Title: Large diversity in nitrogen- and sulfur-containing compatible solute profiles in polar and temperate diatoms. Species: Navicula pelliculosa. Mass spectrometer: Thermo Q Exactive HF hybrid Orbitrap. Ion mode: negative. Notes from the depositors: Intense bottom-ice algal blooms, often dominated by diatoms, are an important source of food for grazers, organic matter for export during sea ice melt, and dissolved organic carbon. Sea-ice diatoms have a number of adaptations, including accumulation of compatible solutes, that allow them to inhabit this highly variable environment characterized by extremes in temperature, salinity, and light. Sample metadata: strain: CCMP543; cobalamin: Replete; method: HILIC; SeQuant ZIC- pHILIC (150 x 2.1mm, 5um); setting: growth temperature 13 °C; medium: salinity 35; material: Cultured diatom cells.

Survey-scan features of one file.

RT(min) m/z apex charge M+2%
3.01 83.024 1.4e6 - -
3.02 61.001 1.2e6 - -
3.04 166.054 1.4e6 - -
3.06 61.987 5.0e6 - -
3.09 60.983 1.1e6 - -
3.15 106.040 1.5e7 - -
3.15 109.040 2.3e6 - -
3.15 91.029 2.1e6 - -
3.15 107.035 1.7e6 - -
3.15 65.013 1.7e6 - -
3.15 82.040 1.5e6 - -
3.15 132.056 1.1e6 - -
3.15 92.024 1.1e6 - -
3.15 145.051 1.0e6 - -
3.15 105.045 7.6e5 - -
3.15 81.045 7.6e5 - -
3.15 120.056 7.3e5 - -
3.15 121.051 7.1e5 - -
3.30 60.983 1.2e6 - -
3.37 61.001 1.1e6 - -
3.41 106.040 3.0e6 - -
3.41 60.983 1.2e6 - -
3.46 61.002 8.1e5 - -
3.47 61.987 4.8e6 - -
3.47 60.967 1.0e6 - -
3.50 106.040 7.1e6 - -
3.50 83.024 2.2e6 - -
3.50 107.035 1.2e6 - -
3.50 109.040 1.2e6 - -
3.50 91.029 1.1e6 - -
3.50 82.040 1.0e6 - -
3.66 60.983 1.2e6 - -
3.69 60.967 7.5e5 - -
3.71 126.904 1.3e6 - -
3.90 61.987 5.2e7 - -
3.91 209.949 5.6e6 - -
3.91 60.008 1.9e6 1 -
3.91 211.946 7.8e5 - -
3.93 106.040 3.5e6 - -
3.94 146.965 1.3e6 - -
3.99 61.001 9.3e5 - -
4.07 60.983 1.1e6 - -
4.08 60.967 7.6e5 - -
4.14 65.013 9.0e5 - -
4.14 109.040 9.0e5 - -
4.14 107.035 7.9e5 - -
4.14 91.029 7.4e5 - -
4.22 106.040 5.0e6 - -
4.32 60.983 1.2e6 - -
4.38 60.967 9.3e5 - -
4.44 61.000 1.1e6 - -
4.47 106.040 9.5e6 1 -
4.47 107.035 1.4e6 - -
4.47 60.983 1.2e6 - -
4.47 132.056 1.0e6 - -
4.47 91.029 9.3e5 - -
4.47 121.051 7.3e5 - -
4.53 60.983 1.1e6 - -
4.56 61.001 1.2e6 - -
4.66 61.987 5.1e6 - -
4.72 60.983 1.0e6 - -
4.81 76.969 9.2e5 - -
4.83 60.983 1.2e6 - -
4.92 61.987 4.9e6 - -
4.92 93.000 1.8e6 - -
4.93 60.983 1.1e6 - -
4.97 106.040 6.9e6 - -
4.97 107.035 1.4e6 - -
4.97 91.029 7.4e5 - -
4.97 132.056 7.2e5 - -
4.97 65.013 7.2e5 - -
5.03 89.023 1.1e6 - -
5.07 61.987 4.9e6 - -
5.11 60.967 1.1e6 - -
5.11 61.017 7.4e5 - -
5.11 61.002 7.3e5 - -
5.23 106.040 1.5e7 1 -
5.23 107.035 2.4e6 - -
5.23 132.056 1.7e6 - -
5.23 91.029 1.4e6 - -
5.23 109.040 1.2e6 - -
5.23 65.013 1.1e6 - -
5.23 145.051 1.1e6 - -
5.23 130.040 1.0e6 - -
5.23 121.051 9.5e5 - -
5.23 120.056 9.0e5 - -
5.23 105.045 7.9e5 - -
5.23 92.024 7.1e5 - -
5.24 60.983 1.0e6 - -
5.26 61.001 1.1e6 - -
5.32 61.000 1.2e6 - -
5.38 60.983 1.2e6 - -
5.41 60.967 1.1e6 - -
5.41 61.017 8.8e5 - -
5.45 116.927 9.9e5 - -
5.49 61.987 5.0e6 - -
5.49 60.983 1.2e6 - -
5.52 106.040 1.1e7 1 -
5.52 107.035 1.6e6 - -
5.52 109.040 1.6e6 - -
5.52 91.029 1.3e6 - -
5.52 82.040 1.1e6 - -
5.52 65.013 1.0e6 - -
5.52 132.056 9.9e5 - -
5.52 92.024 8.5e5 - -
5.52 120.056 7.2e5 - -
5.65 94.979 6.2e6 - -
5.65 61.987 4.9e6 - -
5.65 60.983 9.1e5 - -
5.72 61.001 9.4e5 - -
5.74 91.039 7.1e5 - -
5.75 61.995 9.7e6 - -
5.79 83.024 1.4e6 - -
5.79 107.035 9.7e5 - -
5.79 82.040 7.5e5 - -
5.83 60.983 1.3e6 - -
5.83 61.001 8.6e5 - -
5.86 60.967 7.3e5 - -
5.88 61.987 5.1e6 - -
5.89 62.996 7.3e6 - -
5.93 106.040 4.2e6 - -
5.97 61.987 4.8e6 - -
5.99 83.024 1.5e6 - -
6.00 61.996 9.2e5 - -
6.03 61.987 4.7e6 - -
6.03 60.983 1.3e6 - -
6.07 61.001 1.2e6 - -
6.07 126.997 7.8e5 - -
6.13 78.918 2.5e6 - -
6.14 61.000 1.1e6 - -
6.27 60.992 6.2e8 - -
6.27 76.969 9.9e5 - -
6.31 128.034 2.0e7 - -
6.39 60.983 1.4e6 - -
6.39 129.038 1.1e6 - -
6.42 178.844 1.6e6 - -
6.44 60.983 1.1e6 - -
6.50 65.013 8.1e5 - -
6.52 106.040 6.2e6 - -
6.52 83.024 1.6e6 - -
6.52 107.035 1.1e6 - -
6.52 61.001 1.1e6 - -
6.52 109.040 1.0e6 - -
6.52 91.029 8.1e5 - -
6.52 82.040 7.5e5 - -
6.53 78.918 3.8e7 - -
6.53 61.987 3.3e6 - -
6.53 142.916 2.4e6 - -
6.53 303.682 9.6e5 - -
6.56 140.918 2.3e6 - -
6.58 61.000 1.2e6 - -
6.61 80.916 4.6e7 - -
6.63 83.024 1.6e6 - -
6.63 132.056 8.1e5 - -
6.64 106.040 9.2e6 1 -
6.64 107.035 1.7e6 - -
6.64 109.040 1.3e6 - -
6.64 91.029 1.2e6 - -
6.64 82.040 1.1e6 - -
6.64 60.967 8.6e5 - -
6.64 92.024 8.0e5 - -
6.70 61.001 1.1e6 - -
6.75 61.987 3.5e6 - -
6.75 180.842 1.7e6 - -
6.83 61.001 1.1e6 - -
6.89 106.040 2.2e6 - -
6.97 106.040 7.9e6 - -
6.97 83.024 2.2e6 - -
6.97 107.035 1.6e6 - -
6.97 109.040 1.5e6 - -
6.97 91.029 1.3e6 - -
6.97 82.040 1.2e6 - -
6.97 132.056 1.0e6 - -
7.00 60.983 1.3e6 - -
7.08 301.683 7.4e5 - -
7.10 61.000 1.3e6 - -
7.13 61.987 3.2e6 - -
7.22 60.983 9.8e5 - -
7.23 106.040 6.9e6 1 -
7.23 107.035 1.4e6 - -
7.23 109.040 1.0e6 - -
7.23 132.056 8.0e5 - -
7.25 60.983 9.6e5 - -
7.28 61.001 1.2e6 - -
7.33 91.029 7.6e5 - -
7.34 83.024 1.4e6 - -
7.37 61.987 3.2e6 - -
7.39 60.983 1.1e6 - -
7.56 182.824 1.0e6 - -
7.59 61.000 1.1e6 - -
7.59 96.969 8.0e5 - -
7.63 61.987 3.0e6 - -
7.64 60.983 1.0e6 - -
7.64 61.001 8.6e5 - -
7.69 134.894 3.1e6 - -
7.69 136.891 9.6e5 - -
7.72 61.987 3.5e6 - -
7.83 106.040 7.6e6 1 -
7.83 109.040 1.1e6 - -
7.83 91.029 8.1e5 - -
7.83 145.051 8.1e5 - -
7.83 132.056 7.9e5 - -
7.86 155.910 1.0e6 1 77
7.94 60.983 9.2e5 - -
7.98 61.987 2.4e6 - -
8.00 92.927 1.2e6 - -
8.00 94.924 1.0e6 - -
8.05 106.040 8.4e6 1 -
8.05 107.035 1.5e6 - -
8.05 130.040 7.2e5 - -
8.09 92.024 7.6e5 - -
8.29 61.987 2.1e6 - -
8.34 60.008 1.0e6 - -
8.37 61.987 1.9e6 - -
8.46 132.867 7.1e5 - -
8.55 106.040 4.8e6 1 -
8.60 61.987 1.9e6 - -
8.66 155.001 8.1e6 - -
8.66 61.987 1.7e6 - -
8.78 94.924 8.4e5 - -
8.91 197.808 5.1e6 - -
8.91 61.987 3.2e6 - -
8.91 80.916 8.8e5 - -
8.91 78.918 8.5e5 - -
9.13 61.987 1.7e6 - -
9.20 72.942 9.5e5 - -
9.21 61.987 1.8e6 - -
9.23 70.945 1.1e6 - -
9.30 128.891 3.9e6 1 109
9.30 132.885 1.8e6 1 17
9.30 92.927 1.4e6 - -
9.30 94.924 1.1e6 - -
9.32 154.017 4.6e7 1 1
9.32 207.979 8.2e5 1 75
9.33 96.969 5.5e6 1 42
9.39 309.044 9.0e5 - -
9.40 129.018 1.4e6 1 -
9.40 331.026 7.8e5 - -
9.40 60.983 7.5e5 - -
9.43 61.987 3.3e6 - -
9.45 208.934 1.4e6 - -
9.48 61.000 1.0e6 - -
9.51 114.055 5.2e7 1 -
9.51 60.983 1.1e6 - -
9.54 135.029 1.5e7 - -
9.58 248.973 4.6e7 1 -
9.58 61.987 5.5e6 - -
9.58 107.035 2.1e6 - -
9.58 121.051 1.1e6 - -
9.58 132.056 1.1e6 - -
9.58 80.916 1.0e6 - -
9.58 78.918 9.7e5 - -
9.61 61.000 1.2e6 - -
9.63 166.054 8.6e5 1 -
9.72 61.001 1.3e6 - -
9.76 60.983 1.1e6 - -
9.81 115.003 2.1e6 - -
9.84 107.035 1.4e6 - -
9.84 109.040 1.3e6 - -
9.84 83.024 1.3e6 - -
9.84 60.967 9.3e5 - -
9.87 115.003 2.2e6 - -
9.90 60.983 1.2e6 - -
9.92 245.043 1.3e7 1 2
9.93 116.927 7.7e5 - -
9.95 61.987 3.3e6 - -
9.98 273.121 1.4e6 1 -
10.03 61.987 3.7e6 - -
10.07 106.040 6.1e6 - -
10.07 107.035 1.7e6 - -
10.07 132.056 1.2e6 - -
10.07 109.040 1.2e6 - -
10.07 91.029 8.8e5 - -
10.07 145.051 7.3e5 - -
10.09 65.013 7.6e5 - -
10.20 61.987 3.6e6 - -
10.26 119.034 1.7e6 - -
10.29 272.063 2.4e6 1 -
10.29 60.983 1.3e6 - -
10.29 89.023 1.0e6 - -
10.31 247.041 2.0e6 - -
10.32 71.013 1.0e6 - -
10.34 106.040 4.1e6 - -
10.34 209.066 3.0e6 - -
10.35 101.023 3.5e6 1 -
10.40 60.983 1.2e6 - -
10.46 253.093 1.6e6 1 -
10.46 61.001 1.1e6 - -
10.48 61.987 3.0e6 - -
10.49 60.967 7.1e5 - -
10.57 165.019 6.3e6 1 -
10.57 61.987 3.2e6 - -
10.57 121.028 2.3e6 1 -
10.57 61.001 9.4e5 - -
10.63 60.983 1.1e6 - -
10.64 61.987 3.6e6 - -
10.66 106.040 6.0e6 - -
10.66 83.024 1.7e6 - -
10.66 109.040 1.5e6 - -
10.66 91.029 9.0e5 - -
10.66 65.013 7.3e5 - -
10.69 76.969 2.0e6 - -
10.71 94.979 1.5e7 - -
10.71 172.957 3.8e6 - -
10.71 154.947 1.7e6 - -
10.71 95.979 8.8e5 - -
10.71 116.927 8.5e5 - -
10.72 60.983 1.1e6 - -
10.78 61.987 3.9e6 - -
10.86 61.002 9.6e5 - -
10.90 61.001 1.3e6 - -
10.91 107.035 1.5e6 - -
10.91 132.056 1.0e6 - -
10.93 61.987 3.6e6 - -
10.93 145.051 7.0e5 - -
10.94 131.045 1.4e6 - -
10.94 60.983 1.2e6 - -
10.94 88.039 7.2e5 - -
11.07 132.056 9.0e5 - -
11.08 145.061 6.1e6 1 -
11.11 61.987 3.0e6 - -
11.14 357.152 3.4e6 1 4
11.16 431.158 7.5e5 1 -
11.19 193.071 9.1e5 - -
11.21 211.082 5.0e7 1 1
11.21 61.987 3.0e6 - -
11.21 247.059 2.9e6 1 33
11.21 274.078 2.5e6 1 -
11.21 61.000 1.3e6 - -
11.22 233.064 7.6e5 - -
11.28 60.983 1.1e6 - -
11.33 61.987 2.7e6 - -
11.42 61.987 3.1e6 - -
11.48 106.040 6.1e6 - -
11.48 83.024 2.0e6 - -
11.48 91.029 1.0e6 - -
11.48 65.013 1.0e6 - -
11.48 68.013 7.4e5 - -
11.50 317.055 2.4e6 1 -
11.51 61.000 1.3e6 - -
11.51 61.017 7.3e5 - -
11.51 60.967 7.1e5 - -
11.54 318.096 1.1e6 1 -
11.56 146.045 2.5e7 1 -
11.56 128.034 3.8e6 - -
11.56 102.055 3.3e6 1 -
11.56 171.006 1.8e6 - -
11.62 61.001 1.1e6 - -
11.68 60.008 1.9e6 1 -
11.68 61.017 9.4e5 - -
11.72 60.983 1.2e6 - -
11.78 132.029 3.9e6 1 -
11.80 107.035 1.9e6 - -
11.83 60.967 9.5e5 - -
11.86 121.043 1.1e6 - -
11.86 60.983 1.1e6 - -
11.88 145.051 9.2e5 - -
11.91 145.013 1.2e6 - -
11.93 117.018 1.5e6 - -
11.94 60.983 1.2e6 - -
11.99 61.001 1.1e6 - -
12.09 61.987 3.0e6 - -
12.15 60.967 8.2e5 - -
12.18 83.024 1.7e6 - -
12.18 61.004 1.0e6 - -
12.18 60.979 9.9e5 - -
12.20 61.987 2.9e6 - -
12.20 193.071 2.3e6 1 -
12.20 60.983 1.2e6 - -
12.25 212.075 5.1e7 1 -
12.27 60.008 1.7e6 - -
12.27 61.001 1.3e6 - -
12.34 60.983 1.3e6 - -
12.39 60.983 1.1e6 - -
12.44 131.035 9.8e5 - -
12.44 121.051 7.1e5 - -
12.49 65.013 2.5e6 - -
12.50 133.013 1.9e6 - -
12.52 109.040 1.9e6 - -
12.60 61.987 2.7e6 - -
12.60 120.056 7.8e5 - -
12.60 118.040 7.2e5 - -
12.63 60.983 1.3e6 - -
12.63 74.993 1.1e6 - -
12.77 60.983 1.1e6 - -
12.79 106.040 1.0e7 1 -
12.79 107.035 3.7e6 - -
12.79 109.040 2.6e6 - -
12.79 132.056 2.3e6 - -
12.79 83.024 2.1e6 - -
12.79 145.051 1.7e6 - -
12.79 91.029 1.5e6 - -
12.79 65.013 1.2e6 - -
12.79 92.024 1.0e6 - -
12.79 148.051 8.7e5 - -
12.79 163.062 8.5e5 - -
12.79 120.056 8.1e5 - -
12.79 131.035 8.1e5 - -
12.79 134.035 7.4e5 - -
12.79 82.029 7.4e5 - -
